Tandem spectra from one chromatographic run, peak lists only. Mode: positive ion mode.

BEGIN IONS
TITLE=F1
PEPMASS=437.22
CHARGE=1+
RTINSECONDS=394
437.2192 999
419.2087 190
419.1668 222
405.1921 130
401.1963 186
373.2009 155
373.1645 171
355.1913 203
355.1529 157
309.1842 138
211.1121 146
199.1110 140
189.1269 153
173.0961 160
161.0959 130
157.1011 85
149.0960 156
135.0803 168
133.1011 178
121.1009 130
119.0856 168
109.0648 170
107.0857 170
105.0700 140
95.0856 179
95.0491 159
93.0700 140
81.0701 152
END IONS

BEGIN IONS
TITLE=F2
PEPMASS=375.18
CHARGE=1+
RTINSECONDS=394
375.1781 999
357.2054 71
357.1687 139
357.1315 45
343.1531 48
339.1933 34
339.1578 53
331.1513 38
329.1737 81
315.1581 67
311.1993 36
311.1631 81
283.1680 66
269.1537 56
237.1267 47
197.1322 42
195.1171 26
159.1166 46
145.1013 43
137.0957 44
119.0854 40
109.0643 48
107.0854 42
105.0701 44
97.0651 26
95.0858 27
95.0491 46
93.0699 42
END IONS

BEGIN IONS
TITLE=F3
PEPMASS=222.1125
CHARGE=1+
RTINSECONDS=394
222.1124 89
204.1019 206
162.0914 799
161.0836 999
150.0913 71
146.0600 46
109.0523 44
END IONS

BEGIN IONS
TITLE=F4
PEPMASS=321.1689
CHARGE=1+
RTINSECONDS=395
321.1679 999
303.1949 115
303.1581 353
285.1842 104
285.1479 253
275.1636 179
261.1487 102
257.1534 243
243.1379 116
239.1435 122
229.1581 123
215.1430 153
211.1492 128
201.1275 103
197.1326 102
173.1330 128
173.0958 102
171.1158 112
159.1168 107
157.1014 145
145.1012 176
133.1014 141
123.0803 109
121.1012 113
119.0858 125
107.0858 116
95.0855 108
93.0699 104
END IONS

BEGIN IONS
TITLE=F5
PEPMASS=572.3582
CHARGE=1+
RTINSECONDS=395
572.3590 999
554.3491 296
536.3379 157
472.3064 88
454.2952 38
173.1328 42
161.0963 42
159.1172 105
157.1017 63
145.1013 55
143.0859 59
136.1124 72
135.0804 25
133.0648 64
131.0855 58
128.0705 97
119.0855 121
110.0603 84
109.1013 39
109.0647 47
107.0854 69
105.0700 78
95.0491 65
93.0698 58
91.0543 68
82.0655 39
81.0700 108
79.0544 52
END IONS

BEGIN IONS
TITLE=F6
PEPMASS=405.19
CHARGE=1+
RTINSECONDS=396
405.1893 999
387.1801 262
387.1407 79
373.1662 73
369.2070 73
369.1688 106
361.1994 55
359.1859 65
345.1707 69
341.1754 142
327.1599 71
323.1631 60
313.1800 59
295.1680 74
223.1480 57
209.1329 59
185.0961 59
183.1166 57
173.0959 65
171.1171 76
159.1169 71
157.1010 64
145.1012 69
133.1010 62
121.1010 59
107.0855 73
105.0698 88
93.0698 61
END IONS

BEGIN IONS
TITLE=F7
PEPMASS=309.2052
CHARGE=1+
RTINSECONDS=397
309.2045 612
291.1947 540
291.1581 236
291.1228 133
277.1405 490
273.1812 154
273.1481 174
245.1533 182
217.1231 135
215.1434 130
175.1117 132
173.1328 163
159.1169 138
157.1014 183
155.1066 829
147.1169 150
145.1011 184
139.0753 163
137.0961 336
135.1166 169
119.0854 176
113.0960 249
111.0805 999
109.1010 130
107.0856 146
97.0648 218
95.0855 299
93.0700 169
END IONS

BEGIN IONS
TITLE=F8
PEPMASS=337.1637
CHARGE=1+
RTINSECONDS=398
337.1620 999
319.1906 200
319.1531 607
301.1790 258
301.1425 291
291.1584 284
277.1428 153
273.1847 205
273.1482 389
259.1328 237
255.1379 167
245.1535 177
231.1379 241
213.1276 169
199.1119 159
189.1270 150
185.1324 155
173.1326 172
171.1167 167
159.1170 155
157.1013 182
147.1168 153
145.1012 197
133.1016 179
119.0855 184
109.1011 158
107.0854 179
95.0855 189
END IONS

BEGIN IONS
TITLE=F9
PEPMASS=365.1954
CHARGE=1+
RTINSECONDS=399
365.1942 999
347.1858 261
347.1475 190
329.1745 151
329.1367 93
319.1902 127
319.1541 175
311.1629 103
301.1794 168
301.1427 185
287.1635 112
283.1688 111
273.1478 124
269.1536 105
259.1324 90
255.1390 122
241.1223 90
213.1275 105
185.1328 97
183.1172 102
173.1325 91
171.1171 93
159.1172 105
157.1010 110
145.1011 107
133.1012 94
119.0858 113
107.0854 132
END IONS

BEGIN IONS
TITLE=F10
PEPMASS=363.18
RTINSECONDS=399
363.1785 999
345.1690 318
345.1319 67
327.1584 166
317.1741 158
303.1559 109
299.1634 185
299.1288 74
285.1485 87
281.1536 96
271.1685 131
257.1528 96
253.1583 78
197.1332 100
175.1111 76
173.0961 69
171.1168 79
169.1016 69
157.1009 104
145.1010 81
133.1013 70
131.0855 74
121.1012 67
119.0854 106
109.0648 67
107.0855 100
93.0699 81
81.0701 284
END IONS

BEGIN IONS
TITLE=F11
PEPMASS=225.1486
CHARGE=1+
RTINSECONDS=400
225.1479 281
207.1380 519
189.1269 58
179.1432 136
165.1272 73
165.0909 68
161.1326 145
161.0959 42
151.1119 37
151.0752 44
149.0963 92
147.1170 102
147.0804 40
137.0961 59
133.1011 53
123.1164 55
123.0803 95
121.1012 999
119.0855 92
109.1012 268
109.0649 45
107.0855 103
105.0701 68
99.0440 40
95.0855 85
95.0492 43
93.0699 48
81.0700 61
END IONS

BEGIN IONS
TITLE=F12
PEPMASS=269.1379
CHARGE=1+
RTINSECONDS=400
269.1378 999
251.1637 153
251.1276 559
233.1532 176
233.1172 136
223.1326 309
209.1171 186
205.1232 237
191.1073 194
183.1015 116
177.1272 145
177.0910 116
173.0963 129
167.0703 226
163.1115 126
159.1170 110
149.0964 148
145.1010 120
135.0807 127
133.1012 112
131.0856 109
123.0804 191
121.1013 167
119.0854 123
109.0648 516
107.0856 162
95.0856 180
95.0491 115
END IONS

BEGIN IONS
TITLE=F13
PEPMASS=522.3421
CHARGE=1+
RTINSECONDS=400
522.3431 999
504.3322 457
486.3226 130
448.3423 85
430.3315 31
110.0965 582
95.0855 13
93.0699 48
81.0701 22
END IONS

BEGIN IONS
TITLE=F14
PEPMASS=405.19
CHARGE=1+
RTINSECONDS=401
405.1886 999
387.1796 240
387.1409 40
373.1636 65
373.1236 45
369.1686 102
361.1984 49
359.1856 83
345.1721 44
343.1888 32
341.1744 156
327.1959 52
327.1583 59
323.1980 33
323.1638 82
313.1784 67
295.1681 77
187.1117 52
183.1164 55
171.1169 50
159.1175 51
135.0805 49
133.1016 46
119.0858 54
109.0649 54
107.0855 74
105.0699 52
93.0697 48
END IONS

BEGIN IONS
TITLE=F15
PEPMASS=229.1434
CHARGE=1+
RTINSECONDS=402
229.1433 559
197.1170 20
173.1173 324
155.1067 137
137.0961 73
119.0855 98
111.0804 36
109.1012 999
107.0855 21
103.0391 55
95.0856 77
93.0700 34
91.0544 41
85.0649 22
83.0857 42
81.0701 79
END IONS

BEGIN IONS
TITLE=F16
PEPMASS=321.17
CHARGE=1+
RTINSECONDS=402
321.1678 999
303.1580 494
285.1479 172
275.1635 184
257.1533 320
243.1385 157
229.1579 114
215.1432 100
201.1276 111
197.1328 134
189.1276 105
187.1480 102
185.1322 107
175.1116 102
173.1325 127
173.0959 105
171.1168 153
161.0963 197
159.1166 150
157.1015 108
145.1012 198
143.0853 157
133.1011 171
123.0803 101
119.0855 115
109.0648 100
107.0856 123
93.0698 99
END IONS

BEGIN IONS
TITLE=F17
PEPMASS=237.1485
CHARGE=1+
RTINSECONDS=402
237.1484 999
219.1378 100
201.1275 25
191.1428 25
181.0860 139
177.1272 89
177.0921 16
173.1324 32
163.0755 76
161.0960 24
159.1169 218
149.1328 18
139.0754 27
137.0597 45
135.1169 21
135.0802 47
133.1011 32
131.0855 37
121.1010 20
121.0646 33
119.0856 29
117.0699 19
109.0647 36
107.0855 30
105.0700 22
99.0440 26
93.0698 29
85.0285 18
END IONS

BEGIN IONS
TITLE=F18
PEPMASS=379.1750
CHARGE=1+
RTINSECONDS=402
379.1729 999
361.2021 59
361.1642 231
347.1476 59
343.1909 90
343.1541 121
333.1688 110
317.1717 74
315.1579 158
301.1430 64
297.1486 116
287.1636 67
273.1486 78
269.1528 102
255.1376 81
227.1428 66
213.1272 60
197.1325 68
185.1325 84
171.1169 60
161.0961 60
157.1012 71
145.1012 70
135.0801 64
109.0647 70
107.0857 73
95.0857 94
81.0700 78
END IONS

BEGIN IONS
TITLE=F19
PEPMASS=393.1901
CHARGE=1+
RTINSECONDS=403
393.1878 999
375.1812 359
375.1431 106
357.1693 188
347.1855 118
333.1694 108
329.1743 255
315.1585 115
311.1635 183
283.1678 109
273.1479 91
269.1530 94
255.1375 93
241.1217 99
231.1379 84
213.1272 84
157.1012 92
145.1011 107
135.0803 86
133.1013 98
131.0856 85
123.0803 98
121.1010 107
119.0854 114
109.1011 98
105.0697 91
93.0698 93
83.0491 96
END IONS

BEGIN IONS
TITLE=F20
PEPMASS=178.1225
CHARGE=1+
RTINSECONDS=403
178.1226 999
119.0492 243
105.0335 596
100.0754 14
91.0542 72
END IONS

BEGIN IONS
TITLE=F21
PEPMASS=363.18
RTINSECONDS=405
363.1783 999
345.2072 49
345.1693 273
327.1594 116
317.1741 136
303.1590 77
299.1631 153
285.1481 79
281.1530 71
271.1689 97
257.1540 103
243.1372 57
215.1436 49
215.1064 54
211.1482 60
197.1326 63
185.1327 49
183.1167 64
173.1324 55
173.0960 52
171.1167 61
161.0965 57
159.1165 57
149.0231 52
133.1012 63
119.0856 70
109.0650 52
107.0855 59
END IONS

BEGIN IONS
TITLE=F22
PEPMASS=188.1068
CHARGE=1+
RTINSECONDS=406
188.1069 599
173.0836 999
145.0886 203
END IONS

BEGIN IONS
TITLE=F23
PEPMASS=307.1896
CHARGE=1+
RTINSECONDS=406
307.1884 999
289.1786 469
289.1424 351
271.1689 277
261.1481 353
243.1369 217
207.1381 495
205.1225 208
201.1273 265
189.1274 324
187.1115 290
171.1169 198
159.1168 249
151.1116 518
151.0755 953
149.0963 231
145.1014 301
133.1013 246
123.0805 277
119.0854 265
109.1013 259
109.0650 497
107.0854 238
105.0697 203
95.0857 218
93.0699 233
83.0493 453
81.0700 220
END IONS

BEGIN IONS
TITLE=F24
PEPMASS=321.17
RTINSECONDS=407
321.1679 999
303.1943 103
303.1584 337
303.1219 128
285.1832 93
285.1480 146
275.1639 236
261.1475 121
257.1537 223
243.1384 116
215.1438 133
211.1486 94
203.1069 94
197.1324 97
187.1117 111
175.1118 107
173.1330 137
173.0961 95
171.1171 135
145.1012 171
133.1011 134
121.1014 123
119.0856 122
109.0648 95
107.0856 108
105.0700 95
97.0648 106
95.0856 116
END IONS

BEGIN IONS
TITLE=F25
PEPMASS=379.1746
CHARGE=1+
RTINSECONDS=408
379.1718 999
361.2016 175
361.1639 371
343.1904 114
343.1533 216
333.1682 188
315.1584 307
301.1429 116
297.1475 202
287.1636 134
283.1316 123
273.1476 153
269.1533 172
255.1377 144
213.1271 104
211.1483 104
209.1322 102
199.1110 109
197.1320 103
171.1165 158
159.1169 132
157.1013 144
133.1012 139
121.1010 135
107.0855 145
105.0698 126
95.0854 124
93.0700 115
END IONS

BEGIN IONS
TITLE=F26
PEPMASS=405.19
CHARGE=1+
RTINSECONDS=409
405.1885 999
387.2200 42
387.1807 254
387.1401 87
369.1695 88
359.1858 85
343.1880 72
341.1758 129
341.1380 41
323.1647 39
313.1782 62
295.1693 67
281.1512 39
271.1699 66
211.1482 65
183.1171 80
171.1169 60
161.0952 51
157.1012 70
149.0966 57
145.1011 65
133.1012 81
121.1010 38
121.0646 40
119.0857 59
107.0857 69
95.0856 66
81.0699 62
END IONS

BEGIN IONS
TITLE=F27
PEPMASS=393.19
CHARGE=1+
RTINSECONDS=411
375.1801 392
361.1625 152
357.1686 258
347.1853 155
329.1742 212
311.1636 187
301.1786 149
227.1434 149
185.1326 152
161.0964 198
159.1172 151
157.1012 155
145.1009 239
133.1012 182
131.0856 999
121.1012 224
119.0856 400
117.0699 268
109.0645 190
107.0853 227
105.0699 399
95.0857 203
95.0493 202
93.0700 595
91.0543 722
83.0493 161
81.0699 247
79.0545 548
END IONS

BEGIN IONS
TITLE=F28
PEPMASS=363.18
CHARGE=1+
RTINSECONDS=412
363.1785 999
345.2062 63
345.1697 352
345.1318 64
327.1584 183
317.1744 173
309.1477 62
301.1786 84
299.1633 225
285.1487 107
281.1532 91
271.1690 92
257.1543 91
253.1582 75
239.1437 62
229.1228 61
187.1119 75
185.1327 76
171.1167 96
159.1167 96
157.1011 85
145.1012 69
133.1010 69
119.0858 94
107.0853 63
105.0701 72
95.0854 64
93.0699 80
END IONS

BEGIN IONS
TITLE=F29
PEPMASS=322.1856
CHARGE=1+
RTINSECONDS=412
305.1755 29
304.2610 22
304.2281 69
304.1932 37
304.1585 93
290.1386 66
287.1639 72
287.1283 34
286.1488 27
281.1021 23
262.1518 20
258.1550 67
241.1596 24
203.0912 319
186.0992 20
157.0497 999
154.1224 31
145.1015 21
133.0498 30
129.0181 24
121.1008 33
111.0801 28
110.0966 32
107.0855 21
93.0703 22
END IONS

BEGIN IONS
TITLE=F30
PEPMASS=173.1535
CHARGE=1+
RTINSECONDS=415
150.0143 999
145.1007 49
132.0036 274
131.0860 62
122.0192 627
117.0910 40
104.0085 32
99.0033 94
95.0854 35
END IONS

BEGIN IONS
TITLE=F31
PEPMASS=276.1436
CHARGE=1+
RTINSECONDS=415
276.1429 132
259.1173 456
241.1071 107
191.0919 22
173.0809 212
155.0703 999
87.0442 236
83.0492 39
END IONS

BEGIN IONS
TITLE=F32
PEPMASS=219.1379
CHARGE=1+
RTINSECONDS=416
219.1382 809
201.1273 57
201.0904 70
191.1425 25
191.1068 103
177.0911 999
173.1325 147
173.0963 70
172.9526 31
164.0833 255
163.0753 171
161.0961 28
159.1170 125
159.0804 77
149.0963 64
149.0598 84
147.1172 25
145.1009 112
135.0806 64
135.0442 28
133.1010 81
131.0855 80
121.0647 67
119.0854 68
107.0857 31
105.0700 118
95.0855 30
91.0543 28
END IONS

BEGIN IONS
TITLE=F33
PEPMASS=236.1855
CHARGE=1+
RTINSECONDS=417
219.7831 140
218.1188 234
180.0730 185
178.0986 214
177.0547 999
159.0808 183
149.0599 227
140.8679 163
END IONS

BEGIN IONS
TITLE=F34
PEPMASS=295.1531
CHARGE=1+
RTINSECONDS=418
295.1522 999
277.1434 670
259.1328 527
249.1487 300
231.1378 873
217.1233 199
213.1285 222
207.1375 224
203.1431 146
191.1067 290
189.1273 285
185.1328 162
181.1216 206
175.1114 273
173.0964 207
163.1115 179
161.1327 255
147.1168 162
145.1010 196
133.1013 207
121.1013 697
119.0856 276
111.0445 250
109.1012 143
107.0857 192
105.0700 189
97.0285 243
93.0699 154
END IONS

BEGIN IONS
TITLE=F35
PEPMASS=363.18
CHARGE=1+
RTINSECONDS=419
363.1781 999
345.2069 91
345.1689 329
327.1584 150
317.1747 170
299.1634 196
285.1487 113
281.1529 72
271.1689 105
257.1527 77
239.1434 78
229.1226 65
197.1324 64
187.1115 90
171.1168 83
159.1171 72
159.0804 63
157.1009 74
143.0854 77
133.1010 81
123.0803 66
121.1007 66
119.0854 88
109.1013 62
107.0855 76
105.0698 79
95.0491 71
81.0701 65
END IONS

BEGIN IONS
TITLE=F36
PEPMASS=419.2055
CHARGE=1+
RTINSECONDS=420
419.2048 999
401.2347 51
401.1968 207
383.1849 96
355.1898 129
355.1534 91
337.1786 91
295.1681 44
281.1539 41
233.1533 93
199.1116 45
191.1073 88
183.1172 46
173.1328 98
173.0961 92
159.1169 52
159.0804 47
157.1019 78
145.1014 97
135.0803 50
133.1008 84
123.0803 91
119.0856 87
109.0648 87
107.0858 85
105.0698 93
95.0856 87
93.0700 46
END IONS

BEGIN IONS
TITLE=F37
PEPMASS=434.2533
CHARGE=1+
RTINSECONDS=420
434.2544 486
416.2445 127
398.2338 35
287.1290 36
193.0858 64
112.1121 32
107.0492 30
98.0965 999
END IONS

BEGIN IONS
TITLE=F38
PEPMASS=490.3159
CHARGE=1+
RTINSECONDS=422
490.3168 999
472.3060 359
472.2440 29
447.3454 22
416.3170 118
135.0800 21
121.1012 47
110.0964 887
109.0647 23
107.0854 24
95.0493 20
93.0699 46
81.0701 62
END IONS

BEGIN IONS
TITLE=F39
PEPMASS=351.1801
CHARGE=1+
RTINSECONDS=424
351.1778 999
333.2050 267
333.1686 570
315.1952 220
315.1581 398
305.1740 273
287.1633 500
273.1481 165
269.1523 222
245.1542 209
241.1591 206
231.1381 153
203.1061 149
171.1168 175
161.0963 205
159.1169 169
157.1013 184
149.0961 164
145.1009 173
135.0804 150
133.1010 175
123.0803 159
121.1012 212
119.0854 231
107.0856 258
101.0598 170
95.0854 226
93.0699 182
END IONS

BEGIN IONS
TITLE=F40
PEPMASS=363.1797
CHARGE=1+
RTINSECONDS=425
363.1780 999
345.2057 61
345.1694 279
327.1952 73
327.1580 123
317.1739 137
299.1636 203
285.1479 86
281.1529 110
271.1689 125
257.1540 70
253.1585 64
239.1435 56
225.1267 56
199.1115 64
185.1322 62
183.1170 68
171.1171 94
163.0751 71
159.1167 75
157.1010 73
149.0234 56
145.1010 82
133.1011 83
121.1012 72
119.0857 77
107.0855 58
95.0855 61
END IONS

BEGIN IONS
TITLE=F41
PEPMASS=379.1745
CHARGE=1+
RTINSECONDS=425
379.1717 999
361.2021 223
361.1634 383
343.1909 192
343.1536 271
333.1687 211
319.1526 133
315.1957 141
315.1588 311
301.1418 144
297.1472 180
287.1632 148
273.1487 158
269.1540 170
255.1375 162
241.1585 136
173.0961 174
171.1171 177
159.1170 138
157.1012 137
133.1012 138
123.0805 130
121.1012 136
119.0856 178
109.1012 131
107.0855 162
95.0855 125
81.0699 140
END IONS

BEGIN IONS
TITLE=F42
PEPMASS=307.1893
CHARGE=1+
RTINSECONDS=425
307.1889 517
289.1793 216
289.1429 134
271.1690 144
263.1612 80
261.1485 81
249.1478 77
243.1374 86
231.1374 107
207.1380 486
201.1274 80
189.1275 304
187.1114 72
171.1171 88
159.1168 68
157.1012 72
151.0754 999
149.0961 68
145.1013 81
133.1011 73
123.0803 136
121.1010 84
119.0854 94
109.1013 98
109.0647 129
107.0853 81
105.0699 70
95.0855 76
END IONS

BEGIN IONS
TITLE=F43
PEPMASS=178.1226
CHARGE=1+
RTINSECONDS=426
178.1226 999
119.0492 402
91.0543 109
88.0217 10
END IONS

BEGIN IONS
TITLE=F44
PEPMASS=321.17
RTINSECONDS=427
321.1678 999
303.1946 112
303.1581 331
285.1839 134
285.1479 183
275.1637 186
261.1480 140
257.1533 249
243.1389 133
229.1586 91
215.1427 108
211.1486 111
197.1321 101
175.1118 93
173.1327 92
173.0961 100
171.1171 107
159.1167 128
157.1012 106
147.1169 96
145.1006 140
133.1012 123
123.0802 98
121.1011 120
119.0857 152
107.0855 176
105.0697 98
95.0856 102
END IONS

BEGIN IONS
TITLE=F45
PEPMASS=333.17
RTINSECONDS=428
333.1672 999
315.1948 172
315.1583 289
297.1843 90
297.1480 129
287.1634 351
269.1537 181
259.1685 147
243.1740 252
241.1582 111
227.1792 132
225.1642 97
213.1641 82
213.1274 91
199.1114 77
187.1489 121
185.1326 187
173.1325 191
171.1167 146
169.1010 77
161.0959 85
159.1167 89
157.1011 100
147.1168 78
145.1011 75
143.0853 76
133.1011 101
107.0856 76
END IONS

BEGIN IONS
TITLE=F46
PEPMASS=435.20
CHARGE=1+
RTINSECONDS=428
417.2319 426
417.1862 332
403.1721 418
399.2200 346
399.1763 423
389.1968 454
371.1871 950
353.1747 437
343.1901 417
325.1796 411
227.1071 359
191.1073 335
185.0958 322
173.0964 349
159.1171 388
151.0755 387
147.1172 363
147.0806 321
143.0857 320
135.0801 374
133.1011 378
121.1012 736
119.0855 708
109.0649 361
107.0857 999
95.0854 434
93.0698 815
81.0699 383
END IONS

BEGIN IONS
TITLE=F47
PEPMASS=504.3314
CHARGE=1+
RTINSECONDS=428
504.3325 999
486.3218 311
476.3338 17
430.3306 55
110.0965 821
109.0648 31
93.0700 47
82.0655 27
81.0700 32
END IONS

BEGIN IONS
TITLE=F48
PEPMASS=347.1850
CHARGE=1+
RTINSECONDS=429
347.1837 999
329.1739 250
329.1368 65
315.1934 49
311.1631 111
301.1791 121
301.1429 64
287.1644 53
283.1696 119
269.1538 88
239.1414 47
227.1066 59
213.1279 55
185.1327 60
183.1164 62
171.1171 58
169.1014 62
159.1172 58
157.1015 70
145.1012 61
135.0804 51
131.0856 68
121.1013 55
119.0855 70
107.0857 62
105.0700 75
95.0856 81
93.0698 52
END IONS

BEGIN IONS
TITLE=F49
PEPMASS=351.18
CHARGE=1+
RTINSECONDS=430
351.1782 999
333.2049 246
333.1689 472
315.1953 194
315.1581 377
305.1743 225
287.1636 418
273.1479 175
269.1535 201
259.1691 214
245.1536 180
227.1431 184
175.1122 224
173.1324 184
171.1169 176
159.1170 161
157.1016 212
145.1012 213
133.1012 220
123.0805 195
121.1014 220
119.0856 170
109.1012 177
109.0647 190
107.0856 160
105.0698 161
101.0597 965
93.0700 169
END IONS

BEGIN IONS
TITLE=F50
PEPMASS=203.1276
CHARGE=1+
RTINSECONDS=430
203.1275 328
189.1118 34
185.1171 21
171.1018 35
157.1221 66
153.0911 168
148.0567 45
139.0515 91
135.0804 201
130.0462 41
125.0961 999
111.0804 24
107.0855 284
97.1012 778
93.0700 75
83.0857 178
81.0700 51
79.0544 69
END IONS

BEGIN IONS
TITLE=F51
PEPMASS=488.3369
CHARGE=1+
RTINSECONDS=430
488.3382 854
470.3258 24
447.3445 27
447.1999 21
444.3093 33
337.1591 20
310.2009 164
308.1864 26
187.1484 23
173.0962 26
161.1323 300
159.1177 24
140.0677 27
135.1169 301
133.1009 176
123.0807 39
121.1012 999
121.0646 29
119.0857 334
109.1012 22
109.0645 22
107.0853 187
105.0699 177
95.0858 29
93.0698 178
91.0543 76
81.0700 78
79.0545 29
END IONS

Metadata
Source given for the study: environmental samples
Mass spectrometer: Q Exactive
Preparation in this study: Seawater dissolved organic matter extracted by solid phase extraction on PPL cartridges; analysed by LC-MS/MS on a Q Exactive.
Extract: PPL solid phase extraction
Setting: coral reef
Material: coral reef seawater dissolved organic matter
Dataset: Coral Reef DOM - HRAMP
Accession: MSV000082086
